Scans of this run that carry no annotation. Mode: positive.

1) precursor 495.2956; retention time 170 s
129.138, 11; 130.066, 6; 155.115, 8; 171.148, 7; 229.204, 8; 368.183, 7; 421.211, 6; 422.210, 7; 452.254, 10; 466.271, 29; 467.276, 7; 478.269, 12; 479.265, 6; 495.298, 100

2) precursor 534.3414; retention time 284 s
326.210, 3; 344.223, 18; 345.226, 4; 362.232, 100; 363.236, 22; 364.240, 2; 534.341, 7

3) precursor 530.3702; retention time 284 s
125.095, 4; 155.106, 3; 208.131, 4; 226.142, 3; 244.156, 7; 271.095, 3; 344.222, 15; 345.227, 4; 362.233, 100; 363.236, 14; 398.249, 4; 494.350, 4; 528.350, 5; 530.369, 7

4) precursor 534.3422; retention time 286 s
344.221, 10; 362.233, 100; 363.235, 20; 364.236, 4; 429.235, 3; 447.242, 7; 448.239, 2; 465.253, 11; 466.246, 2; 483.269, 2; 534.346, 6

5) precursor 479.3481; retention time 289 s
83.087, 5; 177.091, 6; 290.183, 5; 331.235, 5; 443.328, 9; 461.211, 5; 461.339, 100; 462.344, 30; 479.348, 43

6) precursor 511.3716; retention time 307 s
139.005, 3; 165.057, 4; 175.110, 4; 219.106, 5; 237.153, 7; 293.214, 4; 393.282, 4; 394.280, 5; 475.353, 8; 493.363, 26; 494.369, 9; 509.235, 5; 509.296, 4; 511.375, 100

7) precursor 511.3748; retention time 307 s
151.111, 8; 173.129, 8; 227.060, 9; 237.152, 8; 293.219, 8; 393.274, 13; 394.278, 10; 475.348, 7; 476.353, 8; 493.361, 42; 494.364, 9; 509.265, 15; 509.360, 12; 511.373, 100

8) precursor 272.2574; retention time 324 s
86.060, 11; 100.077, 8; 121.064, 4; 157.016, 5; 254.249, 100; 255.250, 6; 272.259, 14

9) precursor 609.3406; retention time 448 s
111.043, 3; 200.950, 5; 226.953, 3; 253.139, 4; 343.224, 3; 607.322, 3; 607.381, 5; 609.341, 100

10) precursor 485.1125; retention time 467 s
90.976, 5; 121.059, 9; 193.082, 6; 237.109, 6; 251.126, 6; 331.215, 6; 485.113, 100

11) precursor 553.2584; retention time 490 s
80.948, 7; 137.132, 6; 197.076, 11; 200.952, 6; 307.150, 5; 419.186, 13; 551.288, 5; 553.258, 100

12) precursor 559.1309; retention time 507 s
123.080, 1; 128.954, 1; 137.057, 1; 158.961, 1; 200.953, 1; 209.082, 1; 216.924, 1; 226.952, 2; 283.047, 1; 301.057, 1; 311.300, 1; 357.073, 1; 358.067, 1; 559.132, 100

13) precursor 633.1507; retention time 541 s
128.953, 1; 158.964, 2; 207.033, 1; 209.080, 1; 223.065, 1; 225.056, 2; 226.950, 6; 294.863, 1; 355.068, 1; 356.074, 1; 357.066, 1; 362.848, 1; 430.837, 1; 633.150, 100

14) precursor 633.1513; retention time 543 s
90.975, 8; 123.040, 4; 123.118, 4; 158.964, 16; 195.098, 5; 226.877, 4; 226.951, 26; 227.954, 4; 293.140, 4; 356.071, 4; 357.070, 4; 362.844, 4; 631.447, 4; 633.150, 100

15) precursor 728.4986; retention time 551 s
146.980, 12; 158.963, 16; 184.072, 100; 200.951, 7; 226.952, 8; 320.859, 9; 339.288, 11; 393.298, 55; 542.494, 8; 543.498, 11; 585.524, 11; 666.489, 9; 667.492, 9; 728.499, 40

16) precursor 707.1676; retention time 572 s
158.963, 3; 174.952, 1; 184.072, 19; 185.077, 2; 200.951, 9; 216.921, 2; 226.952, 4; 237.112, 1; 252.879, 1; 281.147, 1; 310.929, 1; 436.868, 1; 437.196, 1; 707.169, 100

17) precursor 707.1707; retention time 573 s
158.963, 10; 174.954, 3; 184.072, 60; 185.074, 4; 200.951, 14; 216.921, 6; 226.951, 12; 232.912, 6; 336.927, 6; 368.888, 6; 437.200, 4; 704.479, 3; 705.482, 4; 707.167, 100

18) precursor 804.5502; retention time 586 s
146.981, 68; 184.073, 84; 200.951, 25; 226.951, 49; 336.925, 10; 489.234, 12; 599.509, 16; 621.487, 100; 622.487, 45; 623.494, 17; 745.479, 76; 746.489, 30; 747.484, 10; 804.553, 75

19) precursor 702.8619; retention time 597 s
90.976, 8; 123.041, 6; 137.055, 2; 158.962, 21; 181.083, 2; 184.072, 33; 193.082, 3; 197.078, 4; 200.951, 10; 216.920, 8; 226.951, 100; 227.954, 7; 362.925, 18; 430.914, 5

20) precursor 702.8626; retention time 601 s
90.976, 10; 123.041, 5; 158.963, 20; 184.073, 24; 197.078, 3; 200.953, 8; 226.951, 100; 227.953, 6; 267.118, 4; 294.940, 5; 362.925, 14; 430.914, 6; 671.385, 6; 672.392, 4

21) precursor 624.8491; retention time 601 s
158.964, 4; 200.951, 4; 216.922, 8; 218.920, 3; 226.950, 11; 262.251, 2; 352.897, 2; 393.969, 3; 413.978, 2; 477.991, 3; 540.002, 7; 558.017, 5; 622.030, 100; 623.031, 18

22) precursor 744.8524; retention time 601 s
137.058, 6; 158.965, 21; 184.072, 48; 195.097, 5; 200.951, 100; 209.076, 9; 216.923, 12; 226.952, 35; 267.120, 5; 277.141, 7; 280.892, 6; 336.927, 65; 404.912, 13; 472.904, 9

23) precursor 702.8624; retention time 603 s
90.975, 4; 123.040, 3; 137.056, 3; 158.963, 28; 184.073, 15; 200.950, 6; 216.922, 6; 218.918, 3; 226.951, 100; 227.954, 5; 291.906, 3; 362.924, 13; 430.911, 5; 629.511, 3

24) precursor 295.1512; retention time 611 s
90.976, 100; 123.040, 15; 158.962, 44; 179.068, 20; 221.116, 5; 226.950, 13; 235.091, 9; 235.125, 5; 237.110, 14; 293.129, 5; 295.152, 7

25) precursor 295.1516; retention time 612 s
90.977, 100; 135.003, 4; 158.962, 22; 165.049, 4; 179.065, 17; 195.098, 6; 223.094, 4; 226.951, 8; 235.098, 5; 237.108, 17; 293.137, 12; 293.172, 9; 295.151, 6

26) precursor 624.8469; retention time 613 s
90.976, 7; 158.963, 13; 200.951, 6; 216.923, 15; 226.951, 24; 413.979, 3; 415.975, 3; 475.992, 3; 477.987, 6; 540.005, 9; 558.019, 3; 621.421, 3; 622.030, 100; 623.031, 20

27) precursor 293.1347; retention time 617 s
90.976, 100; 158.963, 55; 179.068, 10; 195.100, 6; 226.949, 10; 235.094, 13; 235.125, 5; 237.106, 11; 291.154, 9; 293.134, 8

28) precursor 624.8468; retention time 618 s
90.976, 7; 123.039, 3; 158.963, 17; 200.952, 9; 216.921, 19; 218.920, 9; 226.951, 34; 352.898, 3; 477.989, 5; 540.005, 11; 558.016, 3; 621.415, 3; 622.028, 100; 623.034, 16

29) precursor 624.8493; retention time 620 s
90.976, 7; 158.962, 16; 200.950, 5; 216.922, 16; 218.920, 6; 226.951, 31; 352.894, 3; 475.990, 4; 477.987, 6; 540.004, 9; 541.002, 3; 558.013, 3; 622.028, 100; 623.036, 17

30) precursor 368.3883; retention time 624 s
83.085, 6; 90.976, 11; 123.042, 8; 135.001, 14; 175.032, 7; 179.068, 11; 181.085, 8; 183.067, 7; 184.888, 11; 193.083, 8; 237.111, 13; 251.123, 8; 277.140, 5; 368.388, 100

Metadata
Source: Mus musculus
Instrument: maXis
Preparation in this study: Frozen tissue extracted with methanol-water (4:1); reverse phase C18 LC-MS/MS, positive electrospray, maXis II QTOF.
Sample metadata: extract: methanol-water (4:1); treatment: gavage of labeled Tyr-CA; material: colon; latitude and longitude as deposited: 32.88 N, 117.23 W; medium: normal chow; method: C18 reverse phase, ESI positive, maXis II; sex: male
Project: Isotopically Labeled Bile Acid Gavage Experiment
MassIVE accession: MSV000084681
